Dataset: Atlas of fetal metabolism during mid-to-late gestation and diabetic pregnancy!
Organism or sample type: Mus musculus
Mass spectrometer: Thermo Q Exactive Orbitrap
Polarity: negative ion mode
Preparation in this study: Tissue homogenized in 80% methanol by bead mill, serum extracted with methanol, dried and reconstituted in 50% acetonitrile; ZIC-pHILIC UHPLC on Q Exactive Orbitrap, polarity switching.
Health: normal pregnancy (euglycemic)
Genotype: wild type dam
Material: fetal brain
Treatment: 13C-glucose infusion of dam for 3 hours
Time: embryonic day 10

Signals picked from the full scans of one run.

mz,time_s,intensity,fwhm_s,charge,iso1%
428.102,389,7.2e4,13,-,-
395.151,389,6.2e4,13,-,-
191.033,389,5.4e4,19,-,-
332.123,389,3.4e4,16,-,-
147.043,389,2.0e4,13,-,-
94.991,389,1.9e4,56,-,-
149.044,392,2.2e5,22,-,-
214.954,392,1.4e5,13,-,-
258.981,392,1.3e5,9,-,-
260.979,392,1.2e5,16,-,-
96.978,392,1.1e5,13,-,-
96.964,392,8.9e4,13,-,-
310.076,392,8.1e4,22,-,-
303.000,392,5.3e4,16,-,-
307.065,392,5.1e4,13,-,-
232.068,392,4.5e4,13,-,-
194.094,392,4.4e4,16,-,-
334.990,392,4.3e4,13,-,-
211.065,392,3.9e4,19,-,-
407.160,392,3.4e4,16,-,-
378.095,395,2.6e5,19,1,19
174.039,395,1.4e5,31,-,-
201.989,395,1.2e5,16,-,-
254.032,395,1.1e5,19,-,-
199.991,395,1.1e5,16,-,-
96.993,395,9.3e4,31,-,-
218.041,395,9.0e4,22,-,-
201.075,395,8.5e4,22,-,-
240.022,395,8.4e4,19,-,-
256.029,395,8.3e4,19,-,-
135.032,395,8.2e4,47,-,-
158.845,395,7.7e4,31,-,-
230.070,395,6.5e4,13,-,-
226.037,395,6.5e4,16,-,-
232.050,395,6.0e4,16,-,-
372.139,395,5.0e4,13,-,-
223.048,395,4.8e4,13,-,-
216.086,395,4.7e4,72,-,-
212.055,395,4.7e4,22,-,-
253.018,395,4.7e4,19,-,-
185.020,395,4.6e4,19,-,-
202.996,395,4.5e4,13,-,-
292.066,395,4.4e4,13,-,-
219.035,395,3.7e4,13,-,-
234.047,395,3.6e4,16,-,-
168.017,395,3.6e4,13,-,-
161.055,395,3.5e4,28,-,-
136.861,395,2.7e4,13,-,-
138.874,399,2.2e5,16,-,-
286.910,399,2.0e5,22,-,-
136.876,399,1.9e5,16,-,-
224.039,399,1.0e5,13,-,-
269.013,399,1.0e5,19,-,-
282.118,399,1.0e5,19,-,-
242.021,399,8.3e4,19,-,-
238.006,399,8.3e4,16,-,-
140.871,399,7.8e4,13,-,-
211.082,399,7.7e4,22,-,-
328.113,399,7.0e4,13,-,-
316.979,399,6.2e4,16,-,-
290.006,399,6.2e4,19,-,-
178.070,399,5.7e4,19,-,-
252.053,399,5.6e4,28,-,-
411.080,399,5.1e4,13,-,-
252.940,402,2.4e5,12,-,-
304.014,402,2.1e5,22,-,-
306.075,402,2.1e5,25,-,-
132.065,402,2.0e5,12,-,-
196.063,402,2.0e5,25,-,-
209.932,402,1.7e5,19,-,-
198.953,402,1.7e5,12,-,-
218.939,402,1.7e5,22,-,-
139.983,402,1.5e5,19,-,-
306.011,402,1.5e5,22,-,-
72.941,402,1.5e5,12,-,-
314.904,402,1.4e5,12,-,-
152.882,402,1.4e5,22,-,-
294.992,402,1.4e5,22,-,-
329.921,402,1.2e5,16,-,-
188.091,402,1.2e5,19,-,-
289.068,402,1.2e5,16,-,-
150.885,402,1.1e5,22,-,-
220.936,402,1.0e5,19,-,-
203.054,402,1.0e5,28,-,-
330.059,402,1.0e5,19,-,-
572.077,402,8.6e4,22,-,-
191.066,402,8.3e4,16,-,-
288.908,402,8.3e4,22,-,-
363.970,402,7.4e4,19,-,-
291.064,402,7.1e4,12,-,-
232.923,402,7.1e4,12,-,-
361.973,402,7.1e4,19,-,-
188.066,402,7.0e4,19,-,-
108.900,402,6.6e4,19,-,-
292.003,402,6.4e4,25,-,-
227.102,402,6.1e4,19,-,-
110.897,402,6.1e4,16,-,-
211.930,402,6.0e4,16,-,-
344.038,402,5.0e4,19,-,-
243.097,402,4.9e4,25,-,-
193.022,402,4.8e4,22,-,-
145.060,402,4.4e4,16,-,-
293.996,402,3.9e4,16,-,-
209.988,402,3.3e4,49,-,-
225.064,405,3.0e5,19,-,-
348.085,405,2.8e5,22,-,-
358.124,405,2.8e5,16,1,15
344.073,405,2.6e5,15,-,-
220.057,405,2.5e5,19,-,-
144.005,405,2.5e5,22,-,-
72.007,405,2.4e5,15,-,-
244.022,405,2.4e5,22,-,-
221.051,405,2.2e5,22,-,-
229.081,405,2.2e5,25,-,-
156.023,405,2.2e5,12,-,-
74.023,405,2.2e5,18,-,-
328.060,405,2.2e5,15,-,-
273.100,405,1.9e5,19,-,-
190.034,405,1.8e5,28,-,-
259.058,405,1.4e5,16,-,-
96.965,405,1.4e5,15,-,-
256.048,405,1.3e5,25,-,-
114.029,405,1.3e5,18,-,-
200.055,405,1.3e5,19,-,-
96.971,405,1.1e5,25,-,-
346.070,405,1.1e5,16,-,-
222.064,405,1.1e5,12,-,-
206.047,405,1.0e5,19,-,-
284.047,405,1.0e5,12,-,-
231.062,405,9.9e4,12,-,-
211.972,405,9.7e4,15,-,-
246.019,405,9.4e4,16,-,-
222.054,405,9.0e4,15,-,-
324.115,405,8.3e4,16,-,-
417.177,405,8.3e4,22,-,-
201.015,405,7.8e4,19,-,-
130.955,405,7.7e4,22,-,-
96.960,405,7.4e4,19,-,-
185.011,405,7.3e4,18,-,-
213.969,405,7.0e4,15,-,-
119.046,405,6.9e4,12,-,-
233.967,405,6.6e4,12,-,-
187.090,405,6.0e4,19,-,-
275.097,405,6.0e4,22,-,-
96.955,405,5.5e4,16,-,-
207.013,405,5.5e4,22,-,-
156.065,405,5.4e4,28,-,-
202.082,405,5.4e4,18,-,-
280.102,405,5.3e4,12,-,-
100.969,405,5.0e4,22,-,-
129.037,405,4.8e4,22,-,-
96.974,405,4.5e4,16,-,-
214.070,405,4.4e4,19,-,-
130.013,405,4.3e4,22,-,-
208.045,405,4.2e4,15,-,-
261.054,405,4.1e4,12,-,-
172.829,405,2.9e4,16,-,-
189.086,408,2.9e5,15,-,-
87.007,408,2.5e5,25,-,-
206.029,408,2.3e5,31,-,-
170.995,408,2.3e5,28,-,-
195.009,408,2.3e5,18,-,-
99.007,408,2.1e5,34,-,-
238.959,408,2.0e5,12,-,-
236.961,408,1.9e5,12,-,-
96.958,408,1.7e5,25,-,-
195.057,408,1.4e5,22,-,-
288.991,408,1.4e5,22,-,-
178.005,408,1.2e5,15,-,-
250.049,408,1.2e5,18,-,-
254.880,408,1.0e5,12,-,-
102.018,408,1.0e5,67,-,-
252.883,408,9.6e4,15,-,-
250.059,408,9.5e4,15,-,-
360.085,408,9.0e4,19,-,-
251.052,408,7.8e4,12,-,-
327.085,408,7.5e4,37,-,-
221.046,408,6.9e4,12,-,-
170.832,408,6.9e4,31,-,-
180.989,408,6.5e4,31,-,-
98.954,408,6.2e4,25,-,-
300.000,408,5.6e4,12,-,-
134.863,408,5.6e4,44,-,-
274.176,408,5.5e4,15,-,-
72.991,408,5.3e4,28,-,-
88.002,408,5.1e4,34,-,-
171.076,408,5.0e4,34,-,-
168.834,408,4.6e4,28,-,-
227.950,408,4.4e4,12,-,-
139.005,408,4.0e4,12,-,-
344.108,408,3.9e4,15,-,-
245.006,408,3.4e4,43,-,-
74.960,408,2.9e4,31,-,-
195.077,411,2.6e5,22,-,-
319.002,411,2.2e5,16,-,-
321.000,411,2.0e5,16,-,-
276.974,411,1.7e5,12,-,-
195.121,411,1.6e5,16,-,-
177.039,411,1.4e5,19,-,-
298.027,411,1.4e5,19,-,-
